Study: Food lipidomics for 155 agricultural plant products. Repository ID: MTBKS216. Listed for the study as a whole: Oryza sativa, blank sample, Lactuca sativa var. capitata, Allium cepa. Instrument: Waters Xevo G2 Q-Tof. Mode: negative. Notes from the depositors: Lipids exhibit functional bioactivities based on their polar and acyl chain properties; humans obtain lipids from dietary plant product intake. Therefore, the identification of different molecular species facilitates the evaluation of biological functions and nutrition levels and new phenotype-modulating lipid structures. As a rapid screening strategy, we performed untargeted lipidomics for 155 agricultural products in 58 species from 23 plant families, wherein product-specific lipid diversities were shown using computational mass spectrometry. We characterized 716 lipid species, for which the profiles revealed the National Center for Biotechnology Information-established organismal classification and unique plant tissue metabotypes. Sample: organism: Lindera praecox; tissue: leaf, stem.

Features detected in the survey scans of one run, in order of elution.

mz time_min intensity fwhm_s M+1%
339.912 0.06 1.8e2 1 -
252.996 0.06 1.8e2 1 -
223.835 0.06 4.0e2 1 -
160.842 0.07 2.7e2 3 -
137.009 0.07 1.4e2 2 -
195.812 0.07 4.6e2 2 -
189.861 0.07 1.4e2 3 -
255.826 0.08 4.3e2 1 -
162.835 0.08 2.0e2 2 -
257.820 0.08 4.4e2 3 -
134.034 0.09 1.6e2 2 -
178.978 0.09 3.7e2 2 -
324.714 0.09 1.4e2 3 -
339.916 0.09 1.9e2 2 -
320.720 0.10 2.5e2 1 -
132.867 0.10 1.7e2 3 -
261.891 0.11 4.1e2 2 -
180.837 0.11 4.4e2 3 -
162.843 0.11 3.4e2 1 -
141.872 0.11 1.6e2 2 -
199.808 0.11 1.8e2 1 -
136.050 0.11 1.4e2 2 -
187.861 0.12 6.2e2 2 -
320.710 0.12 1.9e2 2 -
178.977 0.13 3.3e2 2 -
261.886 0.13 2.1e2 2 -
303.942 0.14 3.2e2 2 -
162.840 0.14 2.3e2 2 -
259.814 0.14 1.8e2 2 -
243.900 0.15 2.8e2 2 -
143.865 0.15 2.2e2 1 -
320.717 0.15 2.1e2 3 -
142.885 0.15 1.7e2 2 -
168.887 0.15 1.4e2 4 -
318.721 0.15 2.6e2 1 -
263.887 0.15 2.3e2 3 -
109.041 0.16 5.0e2 7 -
255.825 0.16 4.1e2 3 -
322.714 0.16 3.0e2 5 -
179.838 0.16 1.5e2 2 -
134.866 0.16 2.2e2 2 -
124.052 0.17 2.2e2 1 -
195.813 0.18 2.6e2 3 -
671.462 0.19 2.4e2 1 -
199.806 0.19 2.2e2 2 -
107.024 0.19 2.1e2 4 -
197.809 0.19 3.4e2 3 -
305.930 0.19 2.1e2 2 -
187.862 0.19 1.9e2 2 -
221.842 0.20 7.2e2 4 -
182.840 0.20 2.0e2 3 -
261.893 0.20 1.7e2 2 -
136.050 0.20 1.5e2 2 -
206.974 0.20 2.5e2 1 -
142.882 0.20 2.1e2 2 -
109.038 0.21 3.0e2 2 -
132.868 0.21 2.5e2 2 -
719.152 0.23 4.6e2 9 -
407.078 0.27 5.9e2 9 -
359.083 0.30 6.4e2 8 -
623.165 0.30 4.4e2 8 -
269.172 0.37 4.0e2 7 -
417.249 0.37 4.0e2 8 -
213.108 0.40 2.0e2 4 -
132.869 0.42 3.8e2 2 -
513.217 0.43 4.5e2 9 -
319.152 0.44 3.3e2 9 -
509.256 0.45 5.1e2 4 -
571.964 0.45 3.6e2 5 -
109.041 0.47 5.6e2 4 -
351.068 0.48 6.6e2 4 -
485.070 0.48 3.2e2 4 -
134.863 0.48 2.7e2 4 -
169.876 0.48 1.7e2 5 -
571.955 0.49 4.0e2 5 -
253.143 0.49 4.7e2 8 -
561.213 0.49 3.8e2 5 -
546.222 0.49 3.5e2 3 -
577.137 0.49 2.6e2 10 -
148.050 0.49 1.7e2 4 -
258.154 0.50 2.1e2 4 -
191.022 0.51 5.0e2 6 -
543.281 0.51 3.5e2 4 -
726.184 0.51 2.3e2 5 -
534.405 0.51 2.1e2 4 -
599.255 0.51 1.8e2 6 -
864.182 0.51 1.6e2 4 -
100.933 0.52 7.5e2 7 -
593.227 0.52 2.7e2 4 -
786.170 0.53 3.3e2 6 -
463.092 0.54 4.9e2 6 -
740.284 0.56 4.3e2 5 -
584.262 0.56 3.0e2 7 -
407.069 0.56 2.0e2 4 -
592.231 0.57 4.8e2 11 -
599.244 0.57 2.5e2 8 -
158.978 0.57 6.8e2 8 -
134.865 0.58 2.0e2 6 -
534.392 0.58 3.7e2 7 -
178.980 0.58 2.8e2 1 -
451.114 0.58 2.4e2 6 -
307.192 0.59 3.6e2 4 -
543.278 0.59 3.1e2 5 -
420.053 0.59 2.4e2 8 -
320.717 0.59 3.1e2 11 -
449.093 0.61 3.6e2 4 -
107.026 0.61 1.4e2 4 -
301.034 0.63 7.2e2 7 -
751.259 0.63 5.7e2 9 -
158.974 0.63 4.7e2 15 -
629.304 0.63 3.2e2 6 -
135.045 0.63 2.9e2 9 -
631.286 0.63 2.3e2 9 -
676.314 0.63 2.2e2 8 -
439.085 0.65 6.0e2 7 -
429.029 0.65 5.0e2 9 -
182.836 0.65 3.6e2 7 -
160.842 0.65 3.6e2 7 -
433.067 0.67 6.1e2 10 -
309.204 0.67 4.4e2 11 -
426.032 0.67 3.9e2 8 -
476.043 0.67 2.6e2 6 -
346.175 0.67 2.4e2 9 -
388.135 0.67 2.4e2 11 -
432.026 0.67 2.3e2 6 -
287.129 0.67 2.2e2 8 -
491.054 0.67 2.2e2 8 -
122.035 0.67 1.7e2 9 -
749.289 0.71 6.1e2 10 -
274.153 0.71 4.1e2 8 -
399.017 0.71 3.3e2 9 -
464.098 0.71 2.4e2 9 -
394.064 0.71 2.0e2 7 -
660.231 0.72 4.3e2 9 -
464.004 0.72 3.8e2 5 -
473.052 0.74 5.9e2 4 -
613.265 0.74 3.0e2 8 -
582.257 0.74 2.4e2 6 -
346.179 0.74 2.4e2 6 -
162.840 0.76 2.1e2 15 -
134.864 0.76 1.8e2 10 -
561.206 0.77 5.2e2 3 -
132.865 0.77 3.1e2 9 -
182.835 0.77 2.2e2 4 -
133.012 0.79 2.0e2 7 -
582.245 0.79 1.7e2 5 -
206.970 0.80 4.5e2 7 -
197.805 0.80 2.2e2 3 -
690.233 0.80 2.5e2 4 -
119.022 0.80 1.6e2 2 -
121.036 0.81 3.0e2 6 -
309.208 0.82 2.7e2 2 -
320.718 0.82 3.6e2 2 -
221.838 0.82 3.3e2 2 -
546.220 0.82 3.1e2 2 -
490.129 0.82 3.5e2 6 -
257.825 0.82 1.7e2 4 -
299.002 0.82 1.5e2 2 -
613.253 0.82 1.5e2 2 -
255.821 0.83 2.0e2 1 -
690.231 0.83 2.3e2 3 -
311.221 0.83 1.4e2 2 -
448.095 0.84 6.0e2 2 -
322.713 0.84 2.8e2 5 -
109.040 0.84 5.1e2 3 -
274.156 0.85 1.7e2 2 -
221.842 0.85 6.3e2 4 -
303.157 0.85 6.3e2 7 -
256.955 0.85 1.5e2 2 -
122.040 0.85 4.0e2 2 -
301.142 0.85 3.8e2 3 -
210.949 0.87 5.9e2 7 -
448.093 0.87 5.1e2 2 -
320.109 0.88 5.4e2 3 -
472.034 0.89 6.0e2 6 27
515.111 0.89 3.2e2 4 -
256.961 0.89 3.1e2 4 -
337.112 0.89 2.7e2 7 -
119.022 0.89 1.5e2 5 -
219.846 0.90 6.3e2 8 -
144.883 0.90 2.1e2 6 -
543.197 0.90 1.5e2 4 -
353.089 0.91 2.2e2 5 -
158.972 0.92 4.1e2 7 -
362.055 0.93 2.1e2 6 -
160.051 0.93 2.0e2 4 -
448.098 0.93 3.7e2 3 -
511.124 0.93 2.2e2 2 -
274.156 0.93 1.4e2 5 -
178.977 0.94 2.7e2 13 -
106.036 0.94 1.9e2 7 -
134.033 0.94 1.6e2 4 -
590.204 0.96 6.5e2 6 -
137.010 0.96 1.6e2 9 -
144.878 0.97 2.1e2 2 -
612.264 0.97 4.5e2 2 -
191.013 0.97 2.6e2 3 -
402.166 0.98 4.5e2 2 -
573.212 0.98 4.1e2 3 52
472.036 0.98 4.0e2 2 -
